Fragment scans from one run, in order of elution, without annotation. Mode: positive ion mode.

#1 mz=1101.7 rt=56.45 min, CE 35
1083.5(274) 1043.4(134) 988.4(45) 970.4(58) 892.5(62) 891.3(81) 665.2(1000) 647.3(293) 607.3(80) 504.2(44) 486.1(67) 485.2(181) 339.2(53)

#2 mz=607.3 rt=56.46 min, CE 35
396.2(57) 395.2(1000) 363.2(95)

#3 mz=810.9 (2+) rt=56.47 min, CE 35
1222.5(60) 1221.5(105) 1165.5(179) 1164.5(270) 1066.5(77) 1065.5(116) 995.3(46) 994.4(57) 793.9(60) 793.1(121) 788.1(276) 737.0(728) 736.3(1000) 727.9(93) 722.6(232) 680.9(104) 680.0(914) 679.4(41) 666.0(254)

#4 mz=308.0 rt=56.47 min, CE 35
279.9(1000) 266.0(529) 245.1(94) 244.0(765) 209.2(71) 208.1(60) 202.0(209) 175.1(78)

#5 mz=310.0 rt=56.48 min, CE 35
281.9(1000) 267.9(562) 247.0(82) 246.1(540) 245.1(105) 244.1(294) 209.1(67) 208.1(50) 204.1(147) 202.1(113) 177.1(49)

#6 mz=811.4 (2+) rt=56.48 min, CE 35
1222.5(76) 1221.5(114) 1166.6(58) 1165.5(187) 1164.5(288) 1066.4(80) 1065.4(129) 994.4(69) 801.7(87) 794.0(70) 793.2(113) 788.9(64) 788.1(286) 737.0(1000) 736.3(996) 727.6(66) 723.4(47) 722.6(238) 680.9(127) 680.1(877) 666.1(237) 308.2(42)

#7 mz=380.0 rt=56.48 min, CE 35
312.0(1000) 311.2(430) 310.0(89)

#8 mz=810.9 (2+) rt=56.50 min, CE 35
1221.6(76) 1165.5(100) 1164.5(151) 1065.4(67) 801.7(46) 793.1(72) 788.6(74) 787.8(81) 737.4(67) 736.5(1000) 727.6(46) 722.6(137) 680.1(556) 666.0(128)

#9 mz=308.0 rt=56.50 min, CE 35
280.0(1000) 265.9(554) 245.1(126) 244.0(856) 209.2(70) 208.2(78) 202.1(286) 175.1(82)

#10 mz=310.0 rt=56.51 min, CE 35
282.0(1000) 281.2(96) 267.9(593) 247.1(72) 246.0(542) 245.0(100) 244.1(300) 209.1(74) 208.0(45) 204.1(137) 202.1(86) 177.1(61)

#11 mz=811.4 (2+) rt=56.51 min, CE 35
1222.6(51) 1221.6(54) 1165.5(125) 1164.5(140) 1066.4(64) 1065.3(60) 801.7(64) 794.0(61) 788.5(124) 787.7(74) 737.4(182) 736.6(1000) 723.4(45) 722.6(129) 681.0(68) 680.1(515) 666.0(111)

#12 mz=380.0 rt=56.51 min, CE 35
311.9(1000)

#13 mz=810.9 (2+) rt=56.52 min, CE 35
1222.6(44) 1221.6(71) 1165.6(88) 1164.5(160) 1065.4(71) 793.2(45) 788.1(177) 736.6(1000) 722.5(107) 680.8(73) 680.0(476) 666.0(143)

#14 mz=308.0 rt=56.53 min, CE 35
279.9(1000) 265.9(545) 245.1(125) 244.1(927) 209.1(98) 208.2(74) 202.0(311) 175.1(83)

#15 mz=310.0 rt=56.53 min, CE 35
281.9(1000) 267.9(574) 247.2(78) 246.1(508) 245.2(115) 244.0(291) 209.1(60) 208.1(50) 204.1(159) 202.0(96) 177.1(50)

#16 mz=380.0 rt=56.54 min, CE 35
311.9(1000) 311.1(420) 310.0(86)

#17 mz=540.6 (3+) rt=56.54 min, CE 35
687.8(1000) 523.4(504) 505.8(967) 441.4(90) 426.0(514) 410.6(165) 403.2(234) 387.2(177) 362.5(239) 358.2(325) 341.3(65) 308.2(167)

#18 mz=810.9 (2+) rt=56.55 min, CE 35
1222.6(51) 1221.5(63) 1165.5(88) 1164.5(206) 1066.4(48) 1065.4(99) 994.3(46) 801.6(45) 794.1(50) 793.1(108) 788.5(91) 787.8(112) 737.4(69) 736.6(1000) 727.6(60) 722.5(158) 680.0(575) 666.0(121)

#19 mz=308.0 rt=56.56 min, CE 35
280.1(1000) 266.0(574) 245.2(77) 244.2(801) 209.2(85) 208.1(68) 202.0(258) 180.1(40) 175.1(62)

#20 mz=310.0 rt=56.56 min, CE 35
282.0(1000) 281.2(116) 267.9(589) 247.1(92) 246.1(627) 245.2(157) 244.1(332) 209.1(75) 208.1(52) 204.0(199) 202.0(114) 177.2(63)

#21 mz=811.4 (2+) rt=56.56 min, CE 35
1222.5(51) 1221.5(50) 1165.5(141) 1164.6(104) 1066.5(60) 1065.5(60) 801.7(44) 793.7(93) 788.3(203) 737.5(202) 736.6(1000) 723.1(85) 722.4(80) 680.5(490) 679.8(152) 666.6(92) 665.8(49)

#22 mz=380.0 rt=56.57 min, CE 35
311.9(1000)

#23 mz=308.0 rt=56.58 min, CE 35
280.0(1000) 265.9(526) 245.1(119) 244.1(871) 209.1(93) 208.2(69) 202.0(262) 175.1(86)

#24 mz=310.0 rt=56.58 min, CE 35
282.0(1000) 281.2(157) 268.0(582) 267.2(64) 247.1(101) 246.0(644) 245.2(168) 244.1(344) 209.1(70) 208.2(49) 204.0(208) 202.0(107) 177.1(64)

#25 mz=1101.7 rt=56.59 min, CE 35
1083.6(309) 1043.3(176) 988.4(56) 970.4(53) 892.3(53) 891.3(54) 665.2(1000) 647.3(320) 607.2(91) 486.2(84) 485.3(158) 339.2(66)

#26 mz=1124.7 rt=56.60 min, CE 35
1106.5(262) 1066.6(1000) 1065.7(188) 995.6(63)

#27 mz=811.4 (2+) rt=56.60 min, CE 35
1222.6(70) 1221.8(47) 1165.6(142) 1164.6(137) 1066.5(77) 1065.5(47) 995.5(50) 801.9(55) 793.6(92) 788.4(213) 738.0(73) 737.0(1000) 736.3(179) 728.0(53) 723.4(50) 722.7(154) 680.3(662) 666.3(166)

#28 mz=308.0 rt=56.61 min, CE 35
280.0(1000) 265.9(624) 245.0(140) 244.1(873) 209.2(77) 208.2(67) 202.1(308) 180.1(42) 175.1(67)

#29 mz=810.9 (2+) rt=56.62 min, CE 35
1222.5(66) 1221.5(112) 1165.5(188) 1164.5(250) 1066.5(58) 1065.4(145) 994.4(70) 801.6(87) 793.5(111) 788.9(50) 788.1(287) 737.0(733) 736.3(1000) 727.8(87) 722.5(200) 680.4(432) 679.8(443) 671.3(54) 666.5(140) 665.8(173)

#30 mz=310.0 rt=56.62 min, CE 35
282.1(1000) 281.2(96) 267.9(603) 247.1(91) 246.0(648) 245.1(86) 244.1(292) 209.1(60) 208.2(63) 204.0(188) 202.0(107) 177.1(59)

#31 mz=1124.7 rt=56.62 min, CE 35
1106.6(293) 1105.6(123) 1096.6(43) 1066.6(1000) 1065.7(652) 995.6(76) 994.6(41)

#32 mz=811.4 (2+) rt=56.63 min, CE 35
1222.5(57) 1221.5(60) 1165.5(118) 1164.6(161) 1066.5(47) 1065.5(72) 994.4(44) 801.6(59) 793.3(67) 788.5(130) 787.8(82) 737.4(151) 736.6(1000) 727.6(52) 723.1(93) 722.3(73) 680.4(332) 679.7(244) 666.5(89) 665.8(78)

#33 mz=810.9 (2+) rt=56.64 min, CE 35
1222.6(63) 1221.5(149) 1166.6(40) 1165.5(169) 1164.5(288) 1066.5(62) 1065.5(136) 994.4(51) 801.6(55) 793.5(93) 788.0(305) 736.9(763) 736.3(1000) 727.6(81) 722.9(102) 722.2(154) 680.4(487) 679.8(567) 666.5(101) 665.8(121) 308.2(63)

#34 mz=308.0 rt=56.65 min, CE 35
280.0(1000) 265.9(586) 245.0(140) 244.0(857) 209.2(105) 208.1(68) 202.1(307) 175.0(105)

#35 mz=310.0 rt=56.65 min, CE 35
282.0(1000) 281.0(84) 267.9(587) 247.1(69) 246.0(630) 245.1(102) 244.1(286) 210.1(41) 209.1(57) 208.1(61) 204.0(184) 202.0(88) 177.1(57)

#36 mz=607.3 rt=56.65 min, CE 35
396.3(52) 395.1(1000) 363.2(90)

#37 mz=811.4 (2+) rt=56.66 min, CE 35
1222.6(46) 1166.4(57) 1165.5(180) 1164.5(57) 1066.4(84) 1065.5(62) 995.5(53) 793.5(76) 788.4(143) 738.0(61) 737.0(1000) 736.4(206) 723.0(127) 681.4(42) 680.3(628) 666.4(158)

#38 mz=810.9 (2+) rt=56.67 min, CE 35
1222.5(45) 1221.6(59) 1165.5(93) 1164.6(151) 1065.5(86) 994.4(54) 793.1(78) 788.0(189) 737.4(95) 736.5(1000) 727.6(58) 723.0(43) 722.4(91) 680.4(246) 679.8(360) 666.5(64) 665.8(86)

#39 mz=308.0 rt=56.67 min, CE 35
280.0(1000) 265.9(498) 245.1(109) 244.1(827) 209.1(73) 208.1(78) 202.0(249) 175.0(103)

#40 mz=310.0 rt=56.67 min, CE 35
282.0(1000) 281.3(115) 267.9(567) 247.1(86) 246.1(606) 245.1(107) 244.1(302) 210.1(42) 209.1(60) 208.1(54) 204.1(188) 202.0(108) 177.1(54)

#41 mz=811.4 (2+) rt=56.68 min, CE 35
1222.5(74) 1166.5(66) 1165.5(104) 1164.6(120) 1066.5(44) 1065.5(46) 793.4(82) 788.4(222) 737.9(67) 737.0(1000) 736.3(134) 728.0(49) 723.0(148) 680.8(138) 680.1(406) 666.3(153)

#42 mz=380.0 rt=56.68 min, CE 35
311.9(1000)

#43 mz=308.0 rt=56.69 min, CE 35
280.0(1000) 266.0(536) 245.1(126) 244.1(889) 209.2(92) 208.1(88) 202.0(293) 175.1(84)

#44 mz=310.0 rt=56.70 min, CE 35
282.0(1000) 281.0(70) 267.9(627) 247.1(93) 246.0(604) 245.0(111) 244.1(327) 209.2(64) 208.1(61) 204.0(179) 202.0(105) 177.0(58)

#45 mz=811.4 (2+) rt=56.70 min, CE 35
1222.6(59) 1221.5(48) 1166.5(49) 1165.5(137) 1164.5(102) 1066.5(50) 1065.4(59) 801.8(61) 794.1(48) 793.3(50) 788.6(136) 788.0(76) 737.4(193) 736.7(1000) 727.8(41) 723.0(98) 722.3(40) 680.5(423) 679.8(161) 666.5(81) 665.8(63)

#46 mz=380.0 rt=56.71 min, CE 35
311.9(1000)

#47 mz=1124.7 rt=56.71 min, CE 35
1106.6(236) 1105.6(234) 1066.6(890) 1065.6(1000) 995.6(67) 994.6(86)

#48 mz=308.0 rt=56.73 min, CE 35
280.0(1000) 266.0(588) 245.1(113) 244.0(842) 209.2(85) 208.2(85) 202.0(263) 175.1(102)

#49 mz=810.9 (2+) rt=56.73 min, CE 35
1222.6(48) 1221.6(69) 1165.5(85) 1164.5(161) 1065.5(70) 994.4(42) 793.5(75) 788.5(77) 787.8(103) 737.4(87) 736.5(1000) 727.6(55) 723.1(75) 722.3(81) 680.4(254) 679.7(310) 666.5(73) 665.8(97)

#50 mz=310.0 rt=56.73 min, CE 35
281.9(1000) 268.0(421) 267.4(81) 247.1(72) 246.1(540) 245.2(130) 244.0(277) 209.1(59) 208.1(52) 204.1(161) 202.0(102) 177.2(49)

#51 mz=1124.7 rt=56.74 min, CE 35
1106.6(244) 1066.5(1000) 995.8(44)

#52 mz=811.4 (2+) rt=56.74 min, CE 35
1222.5(55) 1221.4(56) 1165.6(146) 1164.5(141) 1066.5(48) 1065.4(49) 801.6(46) 793.2(96) 789.0(53) 788.1(179) 737.4(211) 736.6(1000) 722.7(141) 680.4(388) 679.8(266) 666.5(90) 665.8(65)

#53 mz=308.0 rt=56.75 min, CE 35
279.9(1000) 266.0(475) 245.1(119) 244.1(932) 238.0(42) 209.2(114) 208.2(102) 202.0(291) 175.1(69)

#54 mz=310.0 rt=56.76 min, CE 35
282.0(1000) 268.1(477) 267.4(62) 247.1(75) 246.1(548) 245.0(73) 244.1(275) 209.2(44) 208.2(60) 204.0(182) 202.0(88) 177.1(49)

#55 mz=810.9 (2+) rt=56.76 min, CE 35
1221.4(81) 1166.6(41) 1165.5(96) 1164.5(128) 1065.5(57) 994.3(50) 793.7(42) 792.8(90) 788.1(160) 737.5(81) 736.6(1000) 722.7(162) 681.0(88) 679.9(464) 665.8(53)

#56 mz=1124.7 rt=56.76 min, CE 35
1106.6(250) 1105.6(106) 1066.6(1000) 1065.6(516) 995.6(63) 994.5(44)

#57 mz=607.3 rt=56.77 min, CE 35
395.2(1000) 363.2(83)

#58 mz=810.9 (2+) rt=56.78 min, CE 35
1222.6(51) 1221.6(78) 1165.5(100) 1164.5(165) 1066.5(41) 1065.4(69) 793.1(82) 788.1(194) 737.4(79) 736.6(1000) 727.5(55) 722.6(111) 680.9(42) 680.0(563) 666.0(170)

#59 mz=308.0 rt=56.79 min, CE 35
280.1(1000) 266.0(544) 245.0(97) 244.1(741) 209.2(90) 208.1(77) 202.0(241) 180.2(45) 175.1(77)

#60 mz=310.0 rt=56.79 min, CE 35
282.0(1000) 268.0(553) 247.1(57) 246.1(486) 245.0(75) 244.0(256) 209.0(52) 208.1(57) 204.0(167) 202.0(91) 177.1(51)

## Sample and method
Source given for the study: Arabidopsis thaliana
Instrument: LTQ-FT (Thermo Fisher Scientific)
This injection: organism: Arabidopsis thaliana; isolate: KDRI2022_SE20_AT0001; genotype: wild-type; tissue: leaf
Dataset: Arabidopsis thaliana leaf metabolite analysis for a software test
Repository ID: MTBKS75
